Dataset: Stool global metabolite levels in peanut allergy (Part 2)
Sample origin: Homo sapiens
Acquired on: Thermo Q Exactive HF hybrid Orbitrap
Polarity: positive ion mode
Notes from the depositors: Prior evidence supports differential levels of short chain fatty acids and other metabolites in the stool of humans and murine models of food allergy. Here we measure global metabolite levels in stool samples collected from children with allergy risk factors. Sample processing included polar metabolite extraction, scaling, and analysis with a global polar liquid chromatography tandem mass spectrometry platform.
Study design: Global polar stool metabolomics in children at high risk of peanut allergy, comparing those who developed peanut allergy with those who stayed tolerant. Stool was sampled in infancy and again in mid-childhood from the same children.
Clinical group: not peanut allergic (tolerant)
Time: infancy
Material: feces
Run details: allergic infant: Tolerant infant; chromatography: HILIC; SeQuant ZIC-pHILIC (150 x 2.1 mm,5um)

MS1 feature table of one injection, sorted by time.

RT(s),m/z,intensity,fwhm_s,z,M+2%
292,225.122,1.3e5,10,-,-
292,206.085,1.3e5,17,-,-
292,359.227,1.3e5,32,-,-
293,442.319,5.4e5,43,-,-
293,217.119,3.6e5,31,1,-
293,146.981,2.7e5,12,-,-
293,236.094,2.1e5,23,-,-
293,152.071,2.0e5,12,-,-
293,234.078,1.8e5,44,-,-
293,489.297,1.5e5,17,1,-
293,155.082,1.1e5,16,-,-
294,154.132,9.0e5,9,1,-
294,154.065,6.4e5,5,1,47
294,163.133,3.7e5,73,-,-
294,114.056,2.9e5,22,-,-
294,227.092,2.4e5,20,-,-
294,128.071,2.2e5,11,-,-
294,128.108,2.1e5,13,-,-
294,191.111,1.9e5,37,-,-
294,186.076,1.7e5,16,-,-
294,240.124,1.6e5,25,-,-
294,178.054,1.4e5,44,-,-
294,154.029,1.4e5,20,-,-
294,250.128,1.2e5,27,-,-
294,214.090,1.2e5,38,-,-
294,240.122,1.2e5,30,-,-
296,154.063,9.0e5,13,1,-
296,154.554,1.7e5,14,-,-
296,281.148,1.5e5,37,1,-
296,123.048,1.4e5,5,-,-
296,90.092,1.3e5,15,-,-
296,154.168,1.2e5,14,-,-
296,82.053,1.2e5,13,-,-
296,149.118,1.1e5,8,-,-
296,185.092,1.1e5,16,-,-
299,170.093,5.2e5,23,-,-
299,182.082,2.3e5,12,-,-
299,225.122,1.3e5,20,-,-
300,154.064,6.2e5,11,-,-
300,204.142,2.9e5,24,-,-
300,145.098,2.9e5,24,-,-
300,147.085,2.3e5,7,-,-
300,274.177,1.7e5,41,-,-
300,128.108,1.7e5,14,-,-
301,230.157,4.3e5,17,-,-
301,198.124,2.8e5,16,-,-
301,159.015,2.2e5,24,-,-
301,162.059,2.0e5,19,-,-
301,123.048,1.8e5,7,-,-
301,186.113,1.5e5,25,-,-
301,302.148,1.3e5,28,-,-
301,300.194,1.1e5,37,-,-
301,168.077,1.1e5,27,-,-
304,234.076,1.5e5,18,-,-
304,185.092,1.1e5,25,-,-
305,145.098,2.8e5,18,-,-
305,152.129,2.2e5,36,-,-
305,86.097,2.2e5,28,-,-
305,177.066,2.2e5,22,-,-
305,213.099,2.0e5,60,-,-
305,281.151,1.6e5,33,-,-
305,304.185,1.6e5,42,-,-
305,191.111,1.5e5,10,-,-
305,180.160,1.1e5,7,-,-
305,300.190,1.1e5,33,-,-
306,172.097,7.8e5,33,-,-
306,151.062,4.2e5,6,-,-
306,204.124,3.9e5,15,-,-
306,196.064,2.7e5,24,-,-
306,76.040,1.9e5,40,-,-
306,123.048,1.5e5,10,-,-
306,274.175,1.4e5,59,-,-
306,276.133,1.2e5,35,-,-
306,90.092,1.1e5,50,-,-
308,222.077,2.7e5,26,-,-
308,246.098,1.3e5,32,-,-
310,231.133,3.8e5,49,1,-
310,147.085,3.1e5,57,-,-
310,222.076,2.2e5,30,-,-
310,175.128,1.7e5,20,-,-
310,304.188,1.3e5,48,-,-
311,124.065,2.8e5,6,-,-
311,178.054,1.2e5,16,-,-
312,230.159,3.4e5,42,-,-
312,264.106,1.1e5,32,-,-
312,255.132,1.1e5,12,-,-
314,186.113,1.2e5,11,-,-
314,184.097,1.2e5,25,-,-
315,140.082,1.8e5,21,-,-
315,300.344,1.7e5,11,-,-
315,234.154,1.5e5,33,-,-
315,278.143,1.4e5,30,-,-
315,246.096,1.4e5,25,-,-
315,275.137,1.2e5,23,-,-
315,170.093,1.1e5,14,-,-
317,132.102,6.0e5,34,-,-
317,263.102,2.9e5,34,-,-
317,182.049,2.1e5,13,-,-
317,244.082,1.8e5,13,-,-
317,138.055,1.7e5,39,-,-
